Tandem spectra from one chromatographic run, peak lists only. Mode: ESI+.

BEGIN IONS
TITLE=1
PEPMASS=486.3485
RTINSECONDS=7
88.1130 38
111.0907 1
217.9697 3
256.9685 1
260.0013 6
278.0076 1
299.1635 1
304.0019 4
322.0075 2
338.9742 2
360.1458 2
363.9190 2
366.0110 4
381.9423 2
383.9212 2
425.9522 5
426.2098 2
469.3069 2
486.3544 100
END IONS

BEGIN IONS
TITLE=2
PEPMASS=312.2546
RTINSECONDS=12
57.0703 5
88.1089 14
100.0397 3
100.1084 4
121.0576 4
169.0909 4
183.0932 40
193.1127 8
211.0964 10
211.1398 6
221.1071 23
239.1179 10
267.1374 3
267.1846 6
270.1358 8
270.1665 6
277.1648 4
277.2057 7
294.2014 6
295.1784 100
END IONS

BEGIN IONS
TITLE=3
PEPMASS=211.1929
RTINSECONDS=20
88.1092 100
149.0524 5
165.0406 5
END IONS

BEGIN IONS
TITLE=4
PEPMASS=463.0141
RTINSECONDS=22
135.0024 55
186.9954 4
217.0040 7
217.0796 13
299.0099 100
299.0864 7
381.0865 14
463.0150 51
END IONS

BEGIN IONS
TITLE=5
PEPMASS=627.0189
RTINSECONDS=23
135.0041 28
186.9904 6
217.0041 6
217.0808 7
268.9973 13
299.0095 100
299.0820 7
299.1168 3
320.9250 3
320.9897 4
381.0085 5
381.0879 12
381.1175 4
402.9251 5
409.1556 3
433.0032 10
463.0130 46
463.1065 3
463.1368 4
484.9339 10
545.0128 33
545.0855 7
545.2582 4
566.9410 6
566.9725 9
596.9731 4
610.3211 5
627.0187 88
END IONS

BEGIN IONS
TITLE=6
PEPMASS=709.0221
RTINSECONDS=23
135.0017 6
186.9947 5
217.0773 12
268.9960 15
269.0157 3
299.0077 68
299.0817 7
299.1244 7
299.1452 3
342.9146 3
381.0126 9
381.0794 14
432.9974 9
463.0115 29
463.1444 9
484.9370 7
484.9971 5
515.0155 13
544.9797 3
545.0156 70
545.0862 7
545.1165 9
566.9699 3
567.0187 4
627.0092 5
627.0855 6
630.9730 18
648.9319 13
648.9957 6
649.1444 11
691.2136 5
709.0222 100
END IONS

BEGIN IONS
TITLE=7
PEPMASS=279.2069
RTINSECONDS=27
54.9886 3
88.1136 3
98.9764 100
123.1183 8
140.0694 3
149.0233 25
158.9965 53
159.0321 56
178.1211 3
201.0461 17
205.0879 4
206.1180 30
219.0168 6
219.0548 20
219.0909 12
279.2069 64
END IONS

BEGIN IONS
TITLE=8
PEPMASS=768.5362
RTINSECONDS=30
376.2585 100
393.2850 85
751.5085 22
768.5351 24
END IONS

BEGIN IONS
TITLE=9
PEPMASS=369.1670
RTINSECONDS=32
101.1151 4
105.0702 49
113.0616 3
119.0492 6
121.0624 7
123.1154 4
142.0848 2
143.0884 6
155.0804 12
270.2053 7
279.1807 7
296.1571 40
296.1865 12
369.1683 100
END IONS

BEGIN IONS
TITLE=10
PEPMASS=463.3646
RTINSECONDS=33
88.1137 68
376.2590 17
463.3624 100
END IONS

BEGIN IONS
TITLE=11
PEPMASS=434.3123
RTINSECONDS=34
59.0631 12
105.0703 1
119.0861 7
120.0898 4
121.0924 2
135.0808 3
136.0838 2
137.0862 1
282.1435 1
283.1412 1
376.2578 2
389.1857 3
416.2189 1
417.2147 28
434.3121 100
END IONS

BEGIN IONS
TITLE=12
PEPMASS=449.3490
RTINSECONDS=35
74.0990 11
376.2599 12
432.1719 1
449.3484 100
END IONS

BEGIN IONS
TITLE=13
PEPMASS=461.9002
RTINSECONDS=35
74.0967 13
88.1148 28
91.0534 23
119.0895 79
120.0876 54
135.0805 14
136.0858 34
341.0202 68
383.8386 10
402.0554 20
415.1992 20
416.2121 100
417.2144 75
429.0936 30
END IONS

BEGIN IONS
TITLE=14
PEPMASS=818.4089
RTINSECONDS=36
119.0862 12
135.0802 3
281.1404 5
387.1810 24
404.2067 15
415.2106 100
432.2375 44
801.4255 5
END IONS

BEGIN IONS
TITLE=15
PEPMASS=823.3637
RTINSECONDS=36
409.1618 33
437.1935 100
823.3640 35
END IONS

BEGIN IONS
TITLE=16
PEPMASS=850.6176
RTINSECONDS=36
376.2596 13
475.3659 100
790.4589 4
850.6158 13
END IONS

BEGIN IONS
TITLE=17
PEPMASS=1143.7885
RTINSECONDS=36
376.2585 50
393.2857 90
751.5085 31
768.5353 100
1143.7864 33
END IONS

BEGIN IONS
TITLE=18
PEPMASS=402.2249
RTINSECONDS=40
88.0798 3
88.1138 100
367.1462 4
376.2611 5
402.2284 56
END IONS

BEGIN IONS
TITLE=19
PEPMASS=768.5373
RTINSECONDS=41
376.2593 100
393.2863 60
751.5092 12
768.5378 24
END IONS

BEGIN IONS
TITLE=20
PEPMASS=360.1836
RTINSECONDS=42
77.0420 5
81.0699 3
88.1132 16
100.1141 2
105.0337 17
118.0690 3
119.0840 2
123.1164 2
149.0547 4
158.1185 2
163.0741 59
209.1084 2
214.9439 5
214.9598 10
217.0899 2
240.9828 4
251.1667 2
258.9489 6
259.1272 2
269.1475 3
278.1984 2
283.1908 5
311.1800 7
315.1241 5
325.1788 3
342.2089 12
343.1108 3
343.1543 18
343.2182 30
343.2454 3
343.2925 2
360.1792 100
END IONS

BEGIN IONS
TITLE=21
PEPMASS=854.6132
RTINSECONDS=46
88.1121 3
463.3631 100
479.3581 54
END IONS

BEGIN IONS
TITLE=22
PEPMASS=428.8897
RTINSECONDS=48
75.0002 1
88.1149 3
98.9842 29
208.9520 42
306.9339 2
309.0468 2
309.1851 3
318.9198 47
350.8588 2
428.8925 100
END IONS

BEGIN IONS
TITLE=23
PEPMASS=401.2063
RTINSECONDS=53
59.0630 58
88.1138 23
89.1134 9
102.1282 3
174.9389 5
214.9486 2
234.8980 5
240.1478 16
296.9496 25
340.9735 4
341.0869 2
341.1054 7
341.1807 2
401.2091 100
END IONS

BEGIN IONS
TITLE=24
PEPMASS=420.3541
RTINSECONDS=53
60.0618 2
88.1135 32
135.1185 1
149.0208 2
171.1448 8
198.9644 2
216.9424 2
239.1406 5
296.9977 1
297.0124 1
312.9969 17
313.0132 3
325.0370 25
325.0611 15
337.1899 4
367.3351 4
367.3540 4
385.1287 4
385.3380 17
385.3564 11
403.2859 6
420.3559 100
END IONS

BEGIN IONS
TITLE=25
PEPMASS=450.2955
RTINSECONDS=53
88.1158 2
98.9852 3
119.0859 12
135.0804 2
208.9538 1
210.9501 2
301.1693 1
320.9200 3
322.9109 2
406.2259 8
406.2510 1
420.2371 2
421.2583 2
432.8820 14
432.9024 1
433.1776 28
433.2256 1
450.2922 100
END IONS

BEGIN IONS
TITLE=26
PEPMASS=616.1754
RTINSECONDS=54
88.1135 1
230.2475 12
467.2005 1
494.0170 1
495.8287 1
498.1556 1
557.1287 2
557.1550 6
557.1747 1
572.0471 1
599.2146 1
599.4012 2
599.4423 5
616.1792 100
END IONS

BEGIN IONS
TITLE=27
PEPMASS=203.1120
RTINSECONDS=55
82.9978 68
83.0083 9
101.0091 77
101.9463 13
102.0910 16
143.0209 7
143.0310 7
143.0562 100
145.0603 8
161.9687 24
186.1184 17
203.1112 40
END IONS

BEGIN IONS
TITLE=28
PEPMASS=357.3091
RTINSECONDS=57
55.0583 5
59.0648 100
88.1128 42
100.1137 4
108.0824 5
122.1025 8
149.0265 9
203.1729 24
236.8974 7
237.0147 18
281.1440 12
296.9414 12
298.1490 12
321.2180 17
339.2109 9
340.1864 22
340.3622 4
END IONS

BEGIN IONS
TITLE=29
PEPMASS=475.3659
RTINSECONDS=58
88.1116 10
89.1172 9
100.1109 14
123.1162 12
229.1382 5
251.0443 11
256.9539 6
256.9619 2
307.1082 12
319.1673 18
363.1677 8
376.2595 70
388.2263 6
402.2458 50
415.1345 6
419.2223 12
458.2709 11
458.2927 14
475.3616 100
END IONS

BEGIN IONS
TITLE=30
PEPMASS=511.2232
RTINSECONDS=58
119.0873 5
175.0174 2
187.0172 1
215.0472 4
255.0772 1
275.0630 1
293.0943 2
315.0999 2
333.1230 4
393.1435 21
433.1736 11
509.6145 1
511.2255 100
END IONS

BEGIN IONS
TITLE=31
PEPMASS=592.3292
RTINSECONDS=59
88.1135 23
89.1123 1
207.9922 1
230.2451 2
283.1664 1
327.1964 2
495.3869 6
505.2174 1
512.4149 11
512.4496 1
532.1440 1
532.1848 1
532.2385 1
575.1954 2
592.3260 100
END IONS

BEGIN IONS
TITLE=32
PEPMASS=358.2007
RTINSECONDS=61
88.1133 7
91.0543 3
98.9766 5
152.0610 6
165.0747 7
229.0451 4
247.0495 3
256.9636 41
265.0681 4
298.1673 5
313.1398 10
341.0934 100
358.1953 28
END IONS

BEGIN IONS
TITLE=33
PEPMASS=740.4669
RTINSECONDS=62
230.2465 91
509.2214 4
678.5015 3
723.4501 8
740.4611 100
END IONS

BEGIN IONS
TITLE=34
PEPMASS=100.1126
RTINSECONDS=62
54.8913 4
55.0573 100
58.0693 4
83.0875 67
100.1145 78
END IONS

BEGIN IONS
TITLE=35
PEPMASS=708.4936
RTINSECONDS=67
89.0608 1
133.0868 2
177.1160 3
184.0804 5
233.1853 2
277.2115 3
579.3419 7
586.2092 3
648.2570 2
672.3243 4
691.4520 16
691.5105 2
708.4927 100
END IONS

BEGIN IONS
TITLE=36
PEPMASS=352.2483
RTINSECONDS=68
74.0978 98
84.0801 4
88.1118 15
100.1119 4
102.1250 9
102.1405 8
149.0163 4
149.0597 6
167.0641 5
195.1200 8
211.1402 5
251.1436 6
274.9394 8
279.0884 8
288.1935 13
311.1946 4
317.2831 4
320.2232 6
335.2155 17
335.2766 45
352.2519 100
END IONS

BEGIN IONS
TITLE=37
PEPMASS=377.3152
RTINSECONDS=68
123.1182 5
217.0541 3
256.9632 100
261.0423 7
274.9782 5
304.2245 17
317.0208 7
377.3125 59
END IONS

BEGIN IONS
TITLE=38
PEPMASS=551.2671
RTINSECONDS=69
59.0645 11
119.0494 3
266.1172 2
272.2558 4
272.2770 1
273.2640 3
273.2840 1
301.1361 2
399.1756 3
400.1806 7
413.3251 4
507.0069 2
534.2504 10
549.5038 4
551.2643 100
END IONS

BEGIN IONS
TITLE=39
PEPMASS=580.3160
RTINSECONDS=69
88.0726 2
88.1129 28
301.1411 20
302.1410 17
439.3050 3
519.1441 3
519.1795 1
580.3156 100
END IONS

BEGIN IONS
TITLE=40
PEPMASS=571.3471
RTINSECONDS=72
86.1001 1
124.9998 1
127.0034 1
167.9814 1
184.0727 20
185.0769 10
186.0766 10
187.0795 2
274.2802 1
385.2794 1
386.2773 2
415.9785 1
480.3504 1
497.2225 1
510.1919 1
510.2095 2
511.2082 1
511.2944 1
526.2880 1
553.3411 4
554.2346 2
571.3467 100
END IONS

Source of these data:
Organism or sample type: Mus musculus
Sample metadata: genotype: db/m; enos background: +/+; health: control; material: retina
Study: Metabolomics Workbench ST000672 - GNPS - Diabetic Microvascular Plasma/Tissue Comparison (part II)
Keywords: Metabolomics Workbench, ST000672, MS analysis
